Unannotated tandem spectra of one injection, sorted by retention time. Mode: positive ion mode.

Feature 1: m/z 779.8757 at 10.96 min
80.9512:113 89.0651:267 157.1090:108 157.1290:105 158.9609:110 179.1202:99 185.1187:99 206.9946:97 229.1460:110 238.1494:100 335.2153:108 374.2308:118 380.2725:97 403.2971:100 467.3155:207 496.3289:121 519.3424:102 577.8795:154 582.8939:97 605.4061:97 621.4249:110 679.4852:99 683.1395:147 687.1534:134 702.4840:116 725.6394:178 728.4999:105 735.8289:100 736.1720:99 736.5187:105 737.5135:108 750.1990:126 774.0165:123 776.0532:100 777.5436:115 779.8751:999

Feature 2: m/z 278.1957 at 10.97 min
91.0554:486 92.0576:60 105.0718:562 115.0565:180 117.0738:407 118.0782:60 118.9981:70 128.0613:64 129.0734:197 141.0724:105 142.0766:66 149.0269:77 153.0745:86 155.0888:326 178.0811:401 179.0884:707 180.0912:84 190.0759:63 191.0901:999 192.0947:299 193.1065:235 203.0906:203 204.0989:323 205.1047:558 206.1067:131 207.1169:95 217.1052:117 218.1137:653 218.2314:59 219.1191:137 220.1161:95 231.1199:78 233.1388:583 234.1435:112 276.2304:73 278.1972:334

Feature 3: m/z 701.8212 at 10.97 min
158.9686:19 175.1343:17 179.1200:23 331.2292:19 343.2292:21 351.2313:22 373.2398:23 375.2422:26 389.2527:24 402.7727:17 409.2702:18 431.2895:20 431.7947:16 433.2855:19 438.7996:15 447.2993:31 460.3045:18 467.3244:30 489.3321:16 491.3285:32 496.3331:24 505.3391:23 517.3361:16 576.4022:18 607.4075:16 621.4287:24 625.2526:18 665.4514:20 699.4797:18 699.7429:17 701.8221:999

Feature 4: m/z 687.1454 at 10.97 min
117.0918:23 175.1373:34 244.1706:18 313.2034:17 343.2322:17 379.2449:19 380.2557:22 389.2585:27 390.2593:16 409.2705:21 425.2574:18 438.2922:22 438.7975:18 505.3369:29 506.3393:17 525.3568:36 525.8740:19 563.3817:30 612.9328:20 621.4261:37 679.4738:30 680.4740:19 685.4511:63 687.1474:999

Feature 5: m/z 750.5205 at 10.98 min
90.9850:34 99.0831:29 115.0776:33 186.1367:32 197.1201:42 310.9841:28 313.1983:31 344.2354:30 402.2701:46 405.2547:44 409.2786:27 431.2912:40 438.2890:29 444.3034:28 468.3330:29 504.3454:29 504.8467:66 505.3439:36 511.3388:29 525.3658:31 554.3709:29 561.8665:37 562.8836:39 582.4269:32 589.4092:29 591.9457:30 686.8151:52 695.4579:32 700.6656:35 701.4873:61 701.6921:28 701.8273:86 702.1564:122 702.4893:36 707.9911:38 750.5198:999

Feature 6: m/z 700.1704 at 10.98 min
117.0947:534 157.1136:417 179.1235:541 186.1231:561 322.2037:409 344.2179:706 351.2292:626 371.2514:437 402.2670:738 409.2729:401 431.2887:538 438.2892:465 447.3054:514 460.3023:582 467.3192:498 467.8125:453 489.3307:501 505.3366:453 525.3652:425 547.8705:999 554.3818:546 563.3792:514 607.4064:465 634.9434:437 662.6324:429 679.4727:626 680.4674:501 696.7252:493 696.7770:493 696.9630:498 697.2267:851 697.4716:429

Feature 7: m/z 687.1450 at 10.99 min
117.0919:18 313.2023:19 331.2121:17 351.2292:25 371.2427:22 371.7500:16 380.2530:28 380.7528:15 389.2648:20 408.7715:17 409.2721:29 409.7685:16 438.2939:23 438.8033:26 447.2982:44 467.3119:29 467.8241:16 482.3183:19 495.8326:16 496.3306:41 505.3402:25 583.3997:32 621.4308:31 679.4656:35 680.4739:17 682.1374:19 685.4615:43 687.1469:999

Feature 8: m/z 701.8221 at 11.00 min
117.0930:21 197.1127:20 277.2036:18 351.2290:24 357.2240:26 373.2415:20 402.2647:21 409.2688:21 438.2986:34 447.2983:43 459.2919:23 460.3087:38 460.8072:23 467.8162:28 489.3327:28 491.3300:18 505.3426:38 509.3540:19 607.4093:24 635.9197:18 665.4525:27 685.7173:27 686.8049:25 699.4951:18 699.9803:20 701.8215:999

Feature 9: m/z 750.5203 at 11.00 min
117.0944:50 288.7017:30 358.7173:29 359.2324:28 363.0148:28 380.7575:27 381.2563:27 405.2602:35 417.2653:40 417.7836:46 427.2964:28 438.2894:46 460.3043:33 463.2971:35 466.3082:41 467.3121:35 475.8073:32 482.3118:28 495.3236:43 504.8392:39 511.8441:35 533.8507:27 579.4315:27 618.4205:27 622.4290:27 680.4791:28 681.4758:31 687.1498:35 701.4960:83 701.8269:64 702.1556:48 707.4693:35 707.7422:28 709.4785:29 750.5199:999

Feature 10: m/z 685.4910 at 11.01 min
175.1356:868 186.1255:557 313.2005:526 342.2217:373 380.2518:958 380.7545:355 389.2564:355 390.2633:653 400.2798:364 409.2713:849 429.2893:464 437.2860:383 438.2934:968 438.7922:523 439.2977:417 447.3008:995 467.3193:999 487.3317:429 496.3384:725 496.8451:373 505.3432:887 554.3862:473 563.3826:635 583.4149:432 609.0730:370 621.4308:405 661.9740:439 680.4661:473

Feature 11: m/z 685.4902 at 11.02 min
175.1358:582 186.1275:388 331.2130:452 371.2506:368 380.2493:356 389.2575:365 409.2727:999 409.7784:683 429.2856:481 429.7784:371 438.2969:377 438.7982:402 447.2969:910 467.3148:475 496.3443:553 505.3484:368 525.3608:932 525.8536:579 563.3846:973 564.3807:350 621.4247:347 679.4653:698 682.1398:426 682.4625:457

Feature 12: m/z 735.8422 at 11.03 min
99.0819:44 157.1079:31 158.9652:30 172.1111:52 219.1369:36 322.2031:47 361.2232:41 371.2403:44 409.2708:33 424.2812:38 438.8024:40 467.8178:29 482.8238:44 496.3265:31 505.3444:32 511.3316:37 511.8423:43 512.8413:29 525.8530:30 560.3914:37 569.3940:46 589.9149:29 628.7408:29 651.4423:36 651.7277:29 686.8058:65 687.1500:94 687.4819:102 687.7983:47 687.8490:47 731.9797:32 733.4811:72 735.8464:999

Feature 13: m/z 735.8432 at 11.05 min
108.0854:40 206.1394:56 228.8231:69 256.8282:43 322.2102:39 337.2186:46 380.2569:51 380.7633:41 395.2556:59 402.2607:40 409.2728:44 424.2772:56 424.7774:68 453.3008:52 454.3029:60 467.3186:57 496.3356:55 505.3426:50 511.3345:46 535.3491:44 540.8621:44 554.3776:40 560.3726:57 569.3805:39 574.3989:48 598.4028:42 651.4349:46 686.8173:44 687.1414:103 687.4804:121 687.8165:50 697.7205:40 700.9116:42 733.4981:48 735.8445:999

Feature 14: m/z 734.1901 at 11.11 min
97.0660:304 108.0859:245 157.1297:330 162.9976:292 223.8170:228 295.0935:242 313.2092:245 344.2204:275 351.2430:251 361.2307:272 409.2759:453 415.2562:269 419.2670:406 423.7866:242 424.2804:511 438.2948:327 447.2969:301 453.2950:456 467.3124:359 482.3251:339 482.8229:275 483.8367:248 489.8283:304 540.3619:394 547.3746:234 576.3853:286 679.4738:418 686.8094:844 687.1520:999 687.4897:511 687.8411:602 699.2766:237 706.4940:231

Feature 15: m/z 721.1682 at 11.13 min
117.0927:45 157.1080:52 166.1431:48 175.1391:55 186.1258:43 250.9057:43 273.1906:47 375.2418:48 380.2495:48 402.2745:72 402.7595:53 431.2825:57 438.2824:52 447.2919:54 460.3092:61 467.3166:48 488.8242:47 496.9317:55 518.3484:48 525.3587:56 547.3634:52 603.4302:49 634.9564:44 638.7613:41 660.9524:46 663.4745:50 695.4553:42 700.9920:45 708.2267:43 719.3484:41 721.1678:999

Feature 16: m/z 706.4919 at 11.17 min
81.0708:63 117.0952:56 175.1345:56 244.1655:61 294.9404:56 301.2100:53 329.1022:59 338.2126:50 342.2201:61 351.2310:50 377.2614:52 379.2448:49 380.2511:82 389.2520:94 410.2765:52 414.6814:53 418.2515:49 420.1442:50 445.0620:65 467.3082:149 467.3475:50 505.3445:59 554.3768:61 575.4337:61 621.4243:59 649.4976:52 686.8042:100 687.1281:61 688.1452:51 706.4947:999

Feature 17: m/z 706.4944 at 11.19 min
157.1037:33 175.1432:41 175.1642:36 186.1259:55 192.2314:35 248.1673:35 343.2256:47 371.2466:33 373.2566:32 380.2430:32 389.2621:40 409.2794:44 409.7843:34 429.1939:33 429.2983:34 438.3031:54 438.7888:54 439.2726:35 447.3059:43 458.3201:37 467.3153:69 468.3116:35 496.3234:34 496.3497:52 504.3425:33 525.3617:32 554.4011:40 583.3630:34 610.0801:32 621.4756:32 679.4692:42 687.1507:39 689.7057:40 706.4933:999

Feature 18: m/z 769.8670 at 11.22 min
90.9794:178 115.0789:82 117.0996:104 151.1193:80 157.1082:82 165.1019:90 226.9990:99 233.1776:80 322.2075:81 344.2135:85 380.2524:86 403.7396:95 430.9462:88 431.2847:81 453.2818:87 460.2972:82 474.3021:114 475.3091:92 475.3634:95 489.3345:86 495.3246:88 532.8655:95 540.8689:102 591.3973:88 632.4316:85 649.4424:81 706.1462:105 711.2406:90 720.8241:178 721.1537:141 721.4937:146 721.8405:90 722.1739:82 741.7057:91 750.2575:93 769.8648:999

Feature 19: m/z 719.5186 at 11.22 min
157.1062:860 197.1149:734 209.1478:589 342.2262:562 351.2306:906 364.7562:549 375.2389:999 380.2562:688 389.2557:979 390.2676:701 402.2630:926 409.2734:900 431.2887:635 433.2921:622 438.2901:992 460.2993:648 461.3128:661 467.8129:794 496.3281:754 509.3326:635 549.3724:576 576.8962:721 605.4151:549 607.4230:628 621.4355:576 676.4260:609 700.5135:787 700.7134:668 715.6531:549

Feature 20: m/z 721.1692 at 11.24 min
186.1302:29 248.1673:31 313.2017:28 331.2195:40 342.2172:32 371.2404:28 373.7522:36 380.2445:27 388.2329:28 389.2552:47 409.2690:27 434.2730:32 448.2972:27 460.3055:54 480.3259:32 489.3292:34 489.8315:33 505.3335:24 518.3488:36 525.3577:41 525.8532:45 611.9180:37 665.4554:36 686.9936:25 692.7110:26 700.2607:26 715.8166:25 718.4644:25 719.3005:27 719.3538:26 721.1693:999

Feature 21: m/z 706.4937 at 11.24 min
117.0918:24 157.1322:32 158.9680:21 162.9987:30 197.1176:24 215.1493:22 350.2180:22 351.2292:27 389.2558:26 390.2567:24 409.7742:24 438.2891:25 439.3053:25 448.3071:28 453.3119:21 466.8100:24 467.3160:66 467.8264:27 468.3144:31 496.3368:41 505.3522:43 524.3424:21 525.3663:31 529.4062:21 563.3839:31 612.9210:24 622.4232:23 679.4747:27 680.4757:34 703.7206:27 706.4938:999

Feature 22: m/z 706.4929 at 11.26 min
186.1258:18 215.1468:18 273.1895:17 342.2220:18 351.2333:17 371.2500:26 380.2494:47 380.7521:20 389.2545:29 390.2502:15 400.2683:21 409.7780:18 437.2019:17 437.2819:14 438.2952:48 439.8018:18 447.3025:27 467.3162:28 468.3286:22 487.3221:30 496.3269:30 496.8367:19 505.3406:21 525.3599:16 525.8608:15 540.8383:20 553.3757:17 554.3841:15 563.3826:18 621.4332:21 679.4724:31 680.4691:17 699.4820:20 706.4938:999

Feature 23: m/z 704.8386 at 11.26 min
99.0822:657 117.0940:877 175.1352:339 186.1291:887 235.1670:360 313.2000:989 331.2148:346 342.2243:437 351.2300:601 371.2530:395 380.2501:761 389.2612:444 409.2716:992 429.2796:395 438.2938:569 438.7920:374 439.2940:524 446.2960:437 447.2976:765 448.3035:468 467.3131:573 467.8162:356 496.3395:608 496.8438:356 516.3779:360 525.3621:444 525.8726:594 563.3875:999 621.4285:496 622.4366:444 670.9631:398 679.4703:884 688.9534:374

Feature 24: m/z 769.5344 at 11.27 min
77.0882:79 108.0897:75 342.7285:79 352.2372:90 359.2337:134 373.2449:94 379.2487:79 380.7607:82 388.2602:76 402.2597:83 408.2617:90 431.1110:82 437.2249:81 437.2790:75 460.3029:79 463.2915:104 466.8112:76 504.3337:122 504.8243:86 525.3550:82 534.3438:77 562.8786:158 563.8615:86 685.4830:93 695.4681:122 706.1454:76 706.4659:88 720.8436:91 721.1705:139 721.4924:87 722.1715:87 749.8976:81 754.4938:112 755.1875:85 766.5164:86 769.5320:999

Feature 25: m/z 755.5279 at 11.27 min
186.1312:130 206.9941:80 221.0016:76 230.1516:76 248.1046:77 251.0127:73 319.1066:73 367.1975:72 389.2464:84 395.2521:124 396.2646:73 400.2676:82 410.2745:76 418.2434:72 423.2713:76 424.2774:80 431.2885:75 437.2831:83 444.3068:85 453.3094:110 467.3113:90 502.3437:104 512.8499:73 516.0978:82 539.3552:90 540.3532:137 688.9539:76 706.1520:82 706.4916:138 707.1642:135 707.2640:85 710.9962:77 711.8017:78 712.2212:78 729.7346:76 755.5206:999

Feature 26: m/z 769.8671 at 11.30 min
115.0775:43 148.0000:43 215.0332:45 244.1747:46 313.1987:47 342.2217:51 351.7335:43 359.2750:45 388.2444:91 409.7780:47 417.2713:43 439.2889:67 445.7961:47 446.2873:47 453.3048:45 460.8341:52 482.3133:51 505.3347:43 511.3394:61 532.3464:47 540.3712:53 554.8768:45 633.4611:43 649.4619:51 666.9708:65 686.4772:53 706.4693:68 720.8196:71 721.1779:76 721.5059:47 721.8495:69 722.1658:47 723.5279:58 737.5048:44 754.5076:49 769.8674:999

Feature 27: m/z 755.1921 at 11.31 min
100.0859:43 116.0778:47 175.1413:84 389.2491:63 429.2834:46 434.0385:49 438.2859:52 460.8093:44 481.3154:44 482.3248:50 496.3425:52 496.4001:45 511.3630:46 511.8345:43 518.3605:49 563.3838:51 594.3978:47 599.3984:46 632.4464:44 699.1458:56 699.4875:54 706.4818:86 706.5514:46 706.8337:122 707.1683:56 707.5015:44 711.2181:53 747.4609:45 750.4968:48 753.4174:47 755.1965:999

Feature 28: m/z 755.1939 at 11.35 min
146.1127:66 175.0356:63 184.8969:63 197.1149:64 205.1453:74 254.1727:64 315.7037:67 333.0167:66 357.2402:73 378.2359:89 379.1914:82 389.2654:94 409.2633:72 419.2741:97 438.2989:73 447.2988:80 453.3017:68 453.8037:68 460.3076:69 495.3473:76 502.3271:70 524.8292:70 525.8646:99 540.3562:95 547.7639:69 598.3972:97 612.9377:69 706.1617:182 706.4250:78 706.5053:181 706.8339:133 707.1721:74 708.9688:68 744.2267:64 750.4109:67 755.1945:999

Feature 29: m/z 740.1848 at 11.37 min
175.0305:98 179.1149:94 197.1442:95 279.1530:92 303.0121:95 371.7534:211 374.2990:86 431.2917:137 433.2902:92 438.8030:98 447.3057:137 467.3108:98 477.0866:86 485.1535:117 489.3209:97 489.8325:101 491.3296:159 496.3552:103 499.6710:105 518.3528:150 538.2723:91 546.8667:158 561.9528:84 567.3759:117 583.3977:109 605.4208:101 679.5228:91 680.4883:130 724.4914:91 740.1848:999

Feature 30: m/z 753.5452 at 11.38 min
108.0921:439 179.1308:382 247.8454:424 337.2275:340 375.2688:371 380.2659:403 380.7456:366 401.2676:424 408.2548:330 409.2776:361 420.1739:335 438.2854:350 453.7934:549 489.8545:408 496.3349:335 502.3497:382 526.3473:340 540.8712:356 657.4322:371 706.1562:999 706.1962:419 706.4865:920 707.1779:345 716.7559:330 730.4832:340 739.0026:455 750.1827:387 750.2678:398

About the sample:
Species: Mus musculus
Acquired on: maXis
Study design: Fecal metabolomics of young male mice given human milk oligosaccharides or related oligosaccharides (2FL, 3SL, 6SL, GOS, pooled HMO) in drinking water. Feces were sampled before, during and after treatment to follow the metabolic effect over time.
Method: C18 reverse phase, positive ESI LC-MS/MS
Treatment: drinking water only (control)
Treatment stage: Pre-treatment
Time: d0 pre treatment
Material: feces
MassIVE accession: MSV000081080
